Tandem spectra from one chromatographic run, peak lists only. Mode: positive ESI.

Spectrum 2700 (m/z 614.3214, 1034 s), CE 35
Product m/z | relative abundance
---: | ---:
333.9521 | 49
376.9702 | 9
387.0303 | 38
392.2241 | 25
394.0895 | 19
406.2599 | 20
410.1401 | 25
419.4126 | 10
420.0182 | 19
422.1344 | 16
431.7961 | 16
435.0303 | 13
438.1496 | 100
477.9833 | 19
479.8340 | 24
507.7897 | 19
527.9076 | 41
550.0479 | 10
551.9807 | 38
554.5620 | 83
559.9594 | 11
578.4296 | 15

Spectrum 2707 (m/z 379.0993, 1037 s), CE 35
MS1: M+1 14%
Product m/z | relative abundance
---: | ---:
152.9852 | 6
181.0231 | 40
230.9555 | 8
234.8705 | 5
247.0176 | 6
276.8966 | 6
285.2612 | 9
288.7480 | 12
300.1375 | 8
308.0046 | 5
313.0170 | 11
315.8109 | 12
317.1442 | 8
319.0884 | 7
331.3414 | 9
332.1126 | 11
333.1209 | 26
343.0233 | 23
346.2029 | 7
348.9172 | 25
360.3602 | 34
361.1066 | 100

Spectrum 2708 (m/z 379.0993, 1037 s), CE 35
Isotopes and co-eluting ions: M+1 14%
Product m/z | relative abundance
---: | ---:
130.9553 | 5
201.0813 | 16
219.0018 | 17
247.1826 | 7
275.1147 | 7
277.0499 | 5
290.7468 | 5
299.8756 | 4
319.0404 | 13
320.9246 | 5
335.0184 | 5
336.2742 | 4
337.1584 | 9
345.0294 | 16
362.9554 | 100

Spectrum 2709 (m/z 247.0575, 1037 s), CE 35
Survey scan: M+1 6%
Product m/z | relative abundance
---: | ---:
84.9789 | 4
120.9304 | 3
143.0911 | 5
156.9666 | 12
163.0969 | 3
169.0755 | 4
170.9092 | 13
173.1310 | 2
174.8225 | 4
183.0625 | 3
185.0945 | 3
186.9473 | 7
191.0943 | 3
200.9994 | 32
203.1435 | 4
205.0967 | 5
211.1264 | 7
217.0578 | 5
219.0866 | 9
228.9975 | 100
229.8326 | 3
232.0402 | 17

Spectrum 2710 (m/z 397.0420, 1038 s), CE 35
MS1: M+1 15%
Product m/z | relative abundance
---: | ---:
216.9785 | 3
227.0355 | 2
235.1191 | 5
249.0483 | 44
261.0489 | 51
262.9618 | 67
273.0244 | 15
277.0070 | 3
278.9595 | 3
280.9637 | 44
289.0422 | 9
290.8939 | 3
306.8947 | 100
309.0251 | 14
315.0859 | 2
333.0731 | 3
335.0403 | 71
350.0103 | 3
351.1142 | 54
360.9203 | 8
366.1417 | 3
378.9915 | 87

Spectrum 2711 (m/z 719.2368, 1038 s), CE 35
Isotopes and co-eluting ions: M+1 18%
Product m/z | relative abundance
---: | ---:
316.8970 | 17
365.0409 | 22
407.1273 | 58
496.8090 | 14
564.3789 | 14
582.9865 | 30
585.1741 | 39
602.8636 | 10
615.0746 | 32
660.5125 | 11
672.5513 | 26
701.1033 | 100

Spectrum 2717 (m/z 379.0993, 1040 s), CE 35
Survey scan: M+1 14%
Product m/z | relative abundance
---: | ---:
131.0121 | 2
201.0323 | 24
217.8414 | 3
219.1031 | 17
247.0204 | 7
275.0689 | 8
277.0917 | 5
290.9214 | 11
316.3521 | 3
319.0717 | 23
321.1248 | 5
323.0407 | 3
333.9890 | 4
335.3477 | 4
336.8127 | 8
345.1252 | 26
363.1521 | 100
372.4098 | 3

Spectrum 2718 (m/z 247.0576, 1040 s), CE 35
Product m/z | relative abundance
---: | ---:
84.9557 | 6
114.9937 | 3
142.8941 | 2
149.0361 | 2
152.9123 | 4
157.0576 | 9
167.0329 | 3
169.0480 | 3
170.8931 | 9
173.0797 | 4
174.8384 | 5
177.1103 | 4
182.8654 | 3
187.0390 | 6
189.0187 | 4
201.0769 | 36
203.1278 | 4
205.0762 | 6
211.1387 | 9
218.9632 | 9
229.0780 | 100
232.0610 | 21

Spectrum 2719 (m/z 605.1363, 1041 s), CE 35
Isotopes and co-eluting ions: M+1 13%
Product m/z | relative abundance
---: | ---:
397.1053 | 100
471.1590 | 6

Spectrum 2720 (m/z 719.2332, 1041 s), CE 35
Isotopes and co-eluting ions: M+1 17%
Product m/z | relative abundance
---: | ---:
409.2712 | 30
490.0945 | 65
497.2318 | 37
543.0629 | 43
545.0118 | 47
556.8203 | 100
561.0355 | 43
615.0392 | 35
629.1270 | 36
700.5715 | 15

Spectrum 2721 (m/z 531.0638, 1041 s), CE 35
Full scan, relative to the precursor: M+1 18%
Product m/z | relative abundance
---: | ---:
277.0291 | 9
306.8509 | 11
309.0593 | 2
336.8635 | 9
350.8878 | 2
369.1188 | 11
394.9946 | 3
397.0219 | 100

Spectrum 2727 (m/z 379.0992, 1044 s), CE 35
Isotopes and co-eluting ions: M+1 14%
Product m/z | relative abundance
---: | ---:
131.0759 | 5
200.9840 | 25
218.9857 | 16
247.2314 | 11
275.1932 | 3
276.9536 | 3
290.9264 | 8
293.2372 | 2
319.0518 | 16
334.0203 | 2
335.0857 | 6
336.0386 | 4
337.0573 | 10
345.0621 | 21
353.0942 | 3
363.0256 | 100

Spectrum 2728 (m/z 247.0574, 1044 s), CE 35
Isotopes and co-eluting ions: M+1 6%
Product m/z | relative abundance
---: | ---:
84.9788 | 4
99.0660 | 3
115.0451 | 4
127.0421 | 4
143.0367 | 2
144.8891 | 4
151.0780 | 2
157.0728 | 10
169.1077 | 4
171.0394 | 6
172.9878 | 4
174.9360 | 4
176.9973 | 3
182.9794 | 2
185.0805 | 2
187.0471 | 7
201.0122 | 29
210.8958 | 5
219.1108 | 10
229.1562 | 100
232.1562 | 8

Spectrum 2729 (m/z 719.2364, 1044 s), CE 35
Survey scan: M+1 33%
Product m/z | relative abundance
---: | ---:
358.7936 | 15
527.5971 | 28
574.9437 | 19
585.0611 | 62
615.2552 | 19
629.3115 | 14
659.3228 | 24
670.1866 | 100

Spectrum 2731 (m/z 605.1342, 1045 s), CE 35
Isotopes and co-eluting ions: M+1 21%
Product m/z | relative abundance
---: | ---:
397.1267 | 100
471.1625 | 7

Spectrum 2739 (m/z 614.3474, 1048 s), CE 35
Product m/z | relative abundance
---: | ---:
272.0441 | 25
277.1326 | 8
293.3658 | 11
364.2106 | 13
378.2290 | 8
392.0631 | 21
422.2025 | 13
437.0343 | 14
437.8747 | 100
449.8848 | 14
451.9913 | 13
478.1478 | 22
480.1069 | 49
497.6029 | 10
508.0171 | 17
517.9984 | 16
541.8972 | 34
552.4179 | 21
553.0264 | 8
568.2736 | 24
577.3641 | 17
596.2336 | 56

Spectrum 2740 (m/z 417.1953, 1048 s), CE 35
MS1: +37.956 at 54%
Product m/z | relative abundance
---: | ---:
131.1178 | 5
137.1140 | 4
167.0168 | 5
253.1634 | 6
254.7980 | 16
277.1830 | 6
283.0237 | 8
295.3146 | 10
306.7471 | 6
313.1304 | 13
326.7595 | 15
334.2199 | 5
343.0699 | 6
354.2704 | 6
357.0058 | 34
360.6869 | 9
363.1360 | 9
371.2353 | 19
389.2620 | 7
395.2367 | 4
396.9022 | 4
398.9941 | 100

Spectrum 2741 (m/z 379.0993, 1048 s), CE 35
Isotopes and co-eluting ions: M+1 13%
Product m/z | relative abundance
---: | ---:
217.1932 | 6
230.8052 | 9
243.0582 | 4
247.1716 | 12
248.1356 | 5
277.2572 | 8
278.1075 | 7
280.9689 | 5
289.2170 | 5
290.9830 | 4
292.0521 | 5
316.9631 | 4
319.3510 | 6
332.8592 | 8
334.0781 | 5
335.9773 | 100
349.4129 | 10
350.2111 | 6
350.9383 | 5
352.1756 | 4
361.1432 | 62
361.8577 | 8

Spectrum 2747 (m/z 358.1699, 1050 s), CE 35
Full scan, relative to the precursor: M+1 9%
Product m/z | relative abundance
---: | ---:
114.9360 | 7
133.0231 | 2
150.0574 | 3
162.9920 | 2
208.8540 | 14
225.9516 | 4
241.0092 | 2
257.9712 | 7
258.8684 | 48
295.1233 | 100
340.6854 | 75

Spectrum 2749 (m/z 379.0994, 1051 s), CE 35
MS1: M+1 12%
Product m/z | relative abundance
---: | ---:
185.0684 | 2
216.8067 | 6
247.2698 | 4
255.0296 | 3
263.0098 | 11
276.0489 | 3
277.1637 | 4
296.1001 | 5
303.1970 | 3
307.1913 | 6
317.3521 | 7
319.1008 | 2
321.2801 | 6
333.0455 | 13
334.3301 | 2
336.0215 | 100
337.1987 | 2
344.0684 | 3
351.1991 | 6
361.1590 | 28
362.1024 | 17
366.6564 | 4

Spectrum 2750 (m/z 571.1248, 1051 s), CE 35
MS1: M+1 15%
Product m/z | relative abundance
---: | ---:
318.8795 | 7
331.2328 | 3
363.0897 | 17
365.1965 | 8
379.1392 | 7
395.1580 | 100
396.8945 | 10
401.0628 | 4
423.2324 | 4
439.0919 | 3
444.3236 | 5
466.9567 | 3
550.7261 | 3
553.2473 | 24

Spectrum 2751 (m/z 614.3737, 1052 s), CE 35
Product m/z | relative abundance
---: | ---:
252.9432 | 4
270.9896 | 11
306.1703 | 12
332.0529 | 16
335.0808 | 5
356.1732 | 7
357.2332 | 24
362.1431 | 12
378.3884 | 21
392.2012 | 17
423.1801 | 11
432.3190 | 4
437.1782 | 14
438.0304 | 100
461.2289 | 6
480.1403 | 11
482.0781 | 19
493.3483 | 26
553.6624 | 12
568.4106 | 19
596.1663 | 25
597.0550 | 9

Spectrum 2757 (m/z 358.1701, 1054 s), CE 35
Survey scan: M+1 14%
Product m/z | relative abundance
---: | ---:
115.0334 | 6
132.9647 | 2
150.0198 | 2
179.0519 | 3
209.0347 | 8
226.0993 | 2
257.8972 | 5
258.8814 | 35
294.2223 | 14
294.9572 | 100

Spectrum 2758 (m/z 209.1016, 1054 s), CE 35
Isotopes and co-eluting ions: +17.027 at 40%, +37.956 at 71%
Product m/z | relative abundance
---: | ---:
135.0335 | 3
145.0072 | 8
149.1145 | 4
153.0719 | 2
161.0920 | 3
162.9925 | 100
164.8921 | 5
167.0756 | 5
168.0025 | 11
177.0485 | 6
181.0264 | 12
191.0852 | 42
193.0628 | 3

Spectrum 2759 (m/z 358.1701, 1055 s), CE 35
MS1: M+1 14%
Product m/z | relative abundance
---: | ---:
126.9396 | 5
145.0835 | 3
179.9228 | 5
198.1075 | 7
256.0863 | 3
258.8914 | 3
260.0428 | 3
271.0099 | 7
272.0904 | 7
276.3180 | 6
276.9727 | 5
288.9283 | 15
293.1236 | 3
294.2974 | 6
295.9088 | 6
296.8767 | 12
299.9749 | 2
306.8175 | 12
324.2582 | 40
324.9709 | 100
342.1786 | 10
342.8625 | 80

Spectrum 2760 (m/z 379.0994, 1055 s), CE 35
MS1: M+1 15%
Product m/z | relative abundance
---: | ---:
179.1178 | 7
217.1816 | 11
231.9531 | 5
242.8816 | 8
247.0098 | 18
255.1281 | 13
263.1456 | 4
289.0924 | 7
296.8699 | 7
308.0577 | 7
313.0248 | 13
314.0235 | 5
317.2164 | 7
321.1114 | 5
324.3199 | 14
325.3208 | 6
333.3313 | 14
336.0488 | 100
343.2491 | 14
361.2726 | 25
362.1242 | 16
365.4428 | 6

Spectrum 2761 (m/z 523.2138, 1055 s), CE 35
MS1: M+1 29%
Product m/z | relative abundance
---: | ---:
164.9161 | 15
182.9987 | 100

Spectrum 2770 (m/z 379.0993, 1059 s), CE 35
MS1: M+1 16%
Product m/z | relative abundance
---: | ---:
131.0419 | 10
145.0076 | 17
181.0421 | 63
203.2582 | 11
217.0741 | 13
226.8686 | 16
230.1539 | 13
243.1837 | 8
245.0848 | 10
247.1212 | 28
249.1703 | 11
264.7810 | 17
270.1745 | 21
277.0774 | 23
294.8090 | 10
300.9943 | 8
329.1017 | 9
331.0381 | 8
333.2108 | 69
350.9909 | 10
358.0478 | 23
360.9913 | 100

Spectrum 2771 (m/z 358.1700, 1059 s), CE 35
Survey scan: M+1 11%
Product m/z | relative abundance
---: | ---:
114.9283 | 6
132.9266 | 2
145.0909 | 2
162.9327 | 3
178.8149 | 5
208.7726 | 12
226.0642 | 4
258.1793 | 15
258.9363 | 28
294.0554 | 15
294.9156 | 100
340.1714 | 41
340.8779 | 35

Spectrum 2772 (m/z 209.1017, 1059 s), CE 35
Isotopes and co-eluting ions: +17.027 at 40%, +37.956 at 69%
Product m/z | relative abundance
---: | ---:
135.1408 | 3
145.0099 | 6
149.0310 | 4
152.8470 | 3
162.8750 | 100
163.8565 | 2
165.0566 | 4
168.0622 | 10
173.0953 | 4
177.0860 | 3
179.0342 | 3
181.0109 | 12
190.9583 | 41
193.0097 | 5

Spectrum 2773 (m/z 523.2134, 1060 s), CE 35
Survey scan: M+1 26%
Product m/z | relative abundance
---: | ---:
165.0319 | 14
183.0501 | 100
315.0336 | 4
477.1739 | 3

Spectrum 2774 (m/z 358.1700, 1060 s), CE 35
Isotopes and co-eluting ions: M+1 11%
Product m/z | relative abundance
---: | ---:
127.0506 | 3
144.9752 | 4
162.9950 | 5
180.0226 | 5
259.9311 | 4
261.0282 | 3
271.1719 | 10
272.0633 | 4
276.2449 | 4
276.9087 | 4
289.0599 | 15
294.1814 | 15
295.0795 | 8
296.1505 | 12
297.0432 | 13
306.7812 | 13
315.2144 | 5
316.2531 | 6
324.3845 | 30
324.9968 | 100
342.2727 | 9
342.9005 | 87

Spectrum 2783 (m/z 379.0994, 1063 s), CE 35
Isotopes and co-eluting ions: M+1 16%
Product m/z | relative abundance
---: | ---:
156.8373 | 9
176.9737 | 22
180.9830 | 71
181.9954 | 20
202.9861 | 14
227.0774 | 26
237.2675 | 49
247.1782 | 100
263.0509 | 67
264.9100 | 15
274.0862 | 27
275.2480 | 46
277.1147 | 60
288.9402 | 68
290.9904 | 26
298.1762 | 28
333.1677 | 83
335.1453 | 22
337.0967 | 19
343.2011 | 62
359.8471 | 14
361.2663 | 81

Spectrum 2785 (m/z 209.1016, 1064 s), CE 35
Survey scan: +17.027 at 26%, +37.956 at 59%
Product m/z | relative abundance
---: | ---:
135.0623 | 3
144.9478 | 10
149.0076 | 5
150.9756 | 3
153.0586 | 3
162.9434 | 100
165.0281 | 5
167.1780 | 8
168.0119 | 11
172.8369 | 2
177.0663 | 3
181.1093 | 16
185.9611 | 2
191.0034 | 54
193.0437 | 3

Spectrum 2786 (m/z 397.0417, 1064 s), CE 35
Product m/z | relative abundance
---: | ---:
235.1737 | 7
248.9628 | 47
261.0330 | 52
262.9069 | 61
273.0031 | 12
277.0306 | 3
280.9252 | 44
288.9465 | 10
292.9826 | 4
306.8771 | 100
308.0272 | 4
308.9788 | 16
314.9152 | 3
333.1176 | 4
335.0552 | 77
351.0834 | 56
353.0063 | 4
361.1357 | 8
366.0118 | 7
367.0540 | 5
378.4583 | 9
379.1221 | 88

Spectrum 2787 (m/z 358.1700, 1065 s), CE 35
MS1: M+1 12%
Product m/z | relative abundance
---: | ---:
126.9884 | 5
144.9741 | 4
163.1248 | 4
180.1491 | 5
198.1004 | 7
258.7198 | 7
270.0957 | 3
271.1649 | 7
272.0390 | 6
276.8535 | 9
288.9801 | 20
294.2122 | 25
295.1367 | 5
295.9067 | 13
297.0076 | 7
307.0545 | 9
324.2801 | 26
324.9733 | 100
337.2944 | 4
341.4232 | 26
342.1027 | 3
342.7841 | 88

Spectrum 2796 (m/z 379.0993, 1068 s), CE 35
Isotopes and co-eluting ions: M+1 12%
Product m/z | relative abundance
---: | ---:
175.0229 | 12
180.9247 | 53
231.0341 | 35
245.0882 | 34
247.1512 | 49
251.9459 | 11
254.2066 | 14
257.1640 | 13
277.1267 | 81
287.0294 | 21
288.1618 | 46
288.9528 | 13
307.0305 | 17
317.2034 | 43
323.0409 | 12
333.1251 | 63
335.1144 | 29
342.2337 | 12
343.2767 | 14
349.0626 | 15
360.2637 | 12
361.2596 | 100

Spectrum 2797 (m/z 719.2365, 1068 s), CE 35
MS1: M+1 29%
Product m/z | relative abundance
---: | ---:
377.3283 | 46
393.3881 | 39
475.4062 | 21
535.6131 | 7
539.2102 | 13
548.6306 | 53
585.2924 | 15
592.9565 | 20
615.1135 | 18
646.6744 | 21
655.4268 | 26
698.9804 | 100
701.2419 | 21

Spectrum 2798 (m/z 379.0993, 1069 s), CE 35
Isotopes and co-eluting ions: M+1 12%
Product m/z | relative abundance
---: | ---:
200.9703 | 28
219.0333 | 33
234.9340 | 2
247.0491 | 11
261.9577 | 3
265.1642 | 3
275.1349 | 6
277.1876 | 3
291.1057 | 7
292.6964 | 2
303.1205 | 4
309.1049 | 4
319.0853 | 25
320.9262 | 5
335.1984 | 4
336.0730 | 9
337.2150 | 13
345.0721 | 25
350.2746 | 4
353.2840 | 2
362.4019 | 18
363.1794 | 100

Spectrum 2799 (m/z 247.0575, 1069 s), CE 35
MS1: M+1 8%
Product m/z | relative abundance
---: | ---:
115.0569 | 2
146.9721 | 2
157.0662 | 18
159.1184 | 2
167.0116 | 2
169.0484 | 3
170.8972 | 10
172.9501 | 6
175.0379 | 3
183.0482 | 3
185.0151 | 2
187.1247 | 3
193.2137 | 2
200.9996 | 48
202.9292 | 4
204.8958 | 9
206.1587 | 2
211.2216 | 3
217.1109 | 3
219.1511 | 13
228.9837 | 100
232.0661 | 9

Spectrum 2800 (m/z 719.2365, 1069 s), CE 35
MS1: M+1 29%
Product m/z | relative abundance
---: | ---:
356.4339 | 62
586.3931 | 27
674.6438 | 100

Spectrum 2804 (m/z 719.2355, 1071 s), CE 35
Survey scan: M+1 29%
Product m/z | relative abundance
---: | ---:
526.9922 | 43
553.2311 | 14
579.1398 | 17
585.1381 | 100
587.3091 | 74
615.3271 | 39
701.4063 | 13

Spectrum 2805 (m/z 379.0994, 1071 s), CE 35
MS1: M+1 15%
Product m/z | relative abundance
---: | ---:
201.0520 | 37
205.0004 | 6
219.1191 | 25
245.0854 | 2
247.0403 | 5
249.0628 | 2
261.0150 | 8
264.9493 | 4
288.8701 | 4
290.7592 | 21
292.1506 | 4
301.2204 | 3
319.1617 | 16
319.9402 | 3
320.9869 | 10
334.9998 | 9
335.9030 | 3
337.2185 | 11
345.0964 | 33
351.3168 | 4
363.0858 | 100

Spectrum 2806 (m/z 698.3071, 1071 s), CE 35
Product m/z | relative abundance
---: | ---:
385.2781 | 20
517.9828 | 100
521.1206 | 14
668.3817 | 28

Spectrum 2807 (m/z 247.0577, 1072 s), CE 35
Product m/z | relative abundance
---: | ---:
85.0408 | 5
121.0715 | 2
127.1453 | 4
133.0441 | 3
156.9793 | 9
163.1608 | 4
184.9762 | 2
187.0586 | 6
189.1388 | 2
201.0329 | 30
203.0520 | 3
211.0910 | 8
216.9287 | 2
219.0893 | 4
229.0206 | 100
232.1089 | 14

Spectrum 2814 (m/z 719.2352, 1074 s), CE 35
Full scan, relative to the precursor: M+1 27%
Product m/z | relative abundance
---: | ---:
395.3124 | 46
435.3175 | 31
538.8610 | 37
541.4860 | 52
542.9875 | 100
553.0331 | 38
585.1346 | 41
615.2098 | 63

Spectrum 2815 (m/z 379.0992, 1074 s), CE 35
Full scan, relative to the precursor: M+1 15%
Product m/z | relative abundance
---: | ---:
200.9774 | 29
219.1009 | 27
230.2339 | 2
245.0260 | 3
247.0620 | 6
261.0669 | 5
265.1779 | 6
274.9369 | 5
277.0593 | 10
290.9915 | 9
303.0891 | 3
314.1669 | 5
319.1203 | 17
321.0084 | 8
331.7676 | 6
334.1743 | 3
335.1453 | 17
336.0350 | 3
337.2089 | 18
344.9574 | 17
349.0649 | 4
363.1020 | 100

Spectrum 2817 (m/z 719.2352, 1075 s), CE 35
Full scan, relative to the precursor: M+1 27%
Product m/z | relative abundance
---: | ---:
516.2755 | 100
559.2387 | 41
590.0413 | 42
623.3405 | 66
660.1725 | 58
701.9058 | 71

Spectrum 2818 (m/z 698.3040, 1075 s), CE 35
Product m/z | relative abundance
---: | ---:
248.1193 | 64
359.0897 | 26
471.9695 | 31
487.0902 | 53
564.1470 | 48
566.3749 | 24
568.1533 | 34
652.7090 | 77
679.2009 | 100
680.7139 | 50

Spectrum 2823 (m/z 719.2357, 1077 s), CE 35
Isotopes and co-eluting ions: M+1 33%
Product m/z | relative abundance
---: | ---:
511.7046 | 100
554.2282 | 20

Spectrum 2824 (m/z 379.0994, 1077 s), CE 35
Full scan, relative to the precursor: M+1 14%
Product m/z | relative abundance
---: | ---:
140.1364 | 7
231.0206 | 12
242.9862 | 6
247.1720 | 37
248.0654 | 6
249.0236 | 6
287.1342 | 12
289.9149 | 6
291.2642 | 11
291.9134 | 8
313.2514 | 11
318.9175 | 8
321.2770 | 6
333.4032 | 18
334.2277 | 7
335.9613 | 100
337.2287 | 8
351.1424 | 10
361.1747 | 12
361.9658 | 21
363.2657 | 7
371.1284 | 17

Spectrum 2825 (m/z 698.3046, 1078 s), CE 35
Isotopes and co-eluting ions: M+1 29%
Product m/z | relative abundance
---: | ---:
418.9734 | 21
491.9185 | 32
538.3028 | 14
577.9735 | 34
607.9710 | 70
616.5588 | 100

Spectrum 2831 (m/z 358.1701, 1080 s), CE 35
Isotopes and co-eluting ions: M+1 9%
Product m/z | relative abundance
---: | ---:
115.0101 | 6
150.1229 | 2
162.9861 | 2
208.9311 | 10
226.0302 | 3
258.0982 | 7
258.9075 | 28
294.8460 | 100
339.8423 | 8
340.7482 | 50

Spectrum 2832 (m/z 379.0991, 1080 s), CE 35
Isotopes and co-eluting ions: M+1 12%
Product m/z | relative abundance
---: | ---:
216.9910 | 13
232.0281 | 10
247.1111 | 100
248.1534 | 11
259.1756 | 21
262.9551 | 26
276.6968 | 27
289.0020 | 27
290.3515 | 21
291.9194 | 23
300.9405 | 12
303.1396 | 12
315.1358 | 17
318.9803 | 16
333.2010 | 36
334.0142 | 22
335.3728 | 59
336.0491 | 83
357.2439 | 14
361.1656 | 71
362.0371 | 26
367.8192 | 10

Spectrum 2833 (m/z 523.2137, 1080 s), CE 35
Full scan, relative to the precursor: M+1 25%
Product m/z | relative abundance
---: | ---:
165.0497 | 15
166.0322 | 8
182.9626 | 100
184.0743 | 66
314.9706 | 5
316.2912 | 4

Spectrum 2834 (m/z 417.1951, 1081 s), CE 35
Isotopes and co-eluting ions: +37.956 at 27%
Product m/z | relative abundance
---: | ---:
156.9682 | 13
259.0229 | 36
267.1702 | 25
279.1299 | 17
282.8388 | 49
286.9999 | 35
287.8984 | 18
298.7635 | 12
304.3504 | 13
311.1306 | 13
312.8662 | 85
326.1341 | 34
327.2935 | 15
340.9735 | 27
362.0453 | 16
371.1372 | 55
375.1996 | 19
381.3265 | 23
393.1222 | 36
395.3042 | 35
396.9136 | 33
399.1273 | 100

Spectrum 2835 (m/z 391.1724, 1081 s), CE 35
Product m/z | relative abundance
---: | ---:
122.9656 | 3
136.9424 | 4
147.0523 | 3
148.8940 | 41
163.0536 | 6
165.1135 | 10
167.0356 | 15
182.9955 | 100
208.8382 | 6
215.1672 | 7
229.0825 | 3
256.9192 | 4
272.2921 | 2
279.0633 | 11
286.8181 | 48
300.7357 | 4
303.0033 | 40
324.3877 | 7
345.1035 | 5
361.0062 | 3
369.9111 | 4
373.0390 | 12

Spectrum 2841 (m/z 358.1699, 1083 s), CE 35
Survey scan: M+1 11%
Product m/z | relative abundance
---: | ---:
115.0152 | 7
132.9974 | 2
150.1294 | 3
178.8410 | 5
208.7861 | 14
226.0522 | 4
240.8324 | 2
257.7370 | 5
258.8250 | 38
276.7829 | 2
294.3217 | 22
294.9720 | 100
339.0692 | 3
339.9971 | 16
340.7648 | 56

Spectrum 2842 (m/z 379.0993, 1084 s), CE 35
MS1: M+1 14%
Product m/z | relative abundance
---: | ---:
149.0365 | 9
181.1915 | 8
230.8764 | 12
244.9570 | 12
247.1289 | 21
247.9312 | 11
248.9232 | 7
264.0018 | 13
265.9622 | 10
273.2743 | 8
277.2064 | 11
291.1132 | 13
298.0021 | 14
304.9370 | 7
331.1520 | 12
333.2266 | 75
336.0787 | 100
343.0734 | 15
349.1927 | 13
361.0326 | 73
362.1613 | 14
370.0432 | 15

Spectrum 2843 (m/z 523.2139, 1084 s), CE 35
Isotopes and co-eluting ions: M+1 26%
Product m/z | relative abundance
---: | ---:
148.0742 | 4
164.9470 | 13
166.0250 | 4
182.0491 | 7
182.9973 | 100
184.1248 | 59
315.1879 | 3
316.3643 | 2
353.7846 | 4
376.0120 | 2
462.4909 | 2
505.2927 | 3

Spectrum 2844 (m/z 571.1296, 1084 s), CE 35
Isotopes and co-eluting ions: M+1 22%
Product m/z | relative abundance
---: | ---:
274.7758 | 3
307.0677 | 3
363.2062 | 8
365.1535 | 14
379.1697 | 6
395.1119 | 100
396.8149 | 7
424.8729 | 2
438.3442 | 3
553.1823 | 14

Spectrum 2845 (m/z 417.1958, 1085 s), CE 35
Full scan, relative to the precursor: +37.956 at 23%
Product m/z | relative abundance
---: | ---:
168.8405 | 22
209.8100 | 26
216.9949 | 35
239.0858 | 56
251.2371 | 31
253.0407 | 44
282.9652 | 54
297.2510 | 61
313.0927 | 34
325.9039 | 30
327.1250 | 69
336.1179 | 32
337.1378 | 42
345.0079 | 23
345.6797 | 24
355.4366 | 32
371.2453 | 22
375.9423 | 22
381.4513 | 29
397.0735 | 23
398.8386 | 100
399.4404 | 69

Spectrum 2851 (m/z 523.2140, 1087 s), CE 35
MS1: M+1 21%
Product m/z | relative abundance
---: | ---:
164.9931 | 14
182.9790 | 100
315.0457 | 3

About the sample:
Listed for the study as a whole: Petroselinum crispum, blank sample
Mass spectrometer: LTQ-FT (Thermo Fisher Scientific)
Sample: treatment: cultivation shelf grown, 15N labeled; cultivar: Paramount; tissue: shoot; organism: Petroselinum crispum
Data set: LC-MS analysis of parsley
Accession: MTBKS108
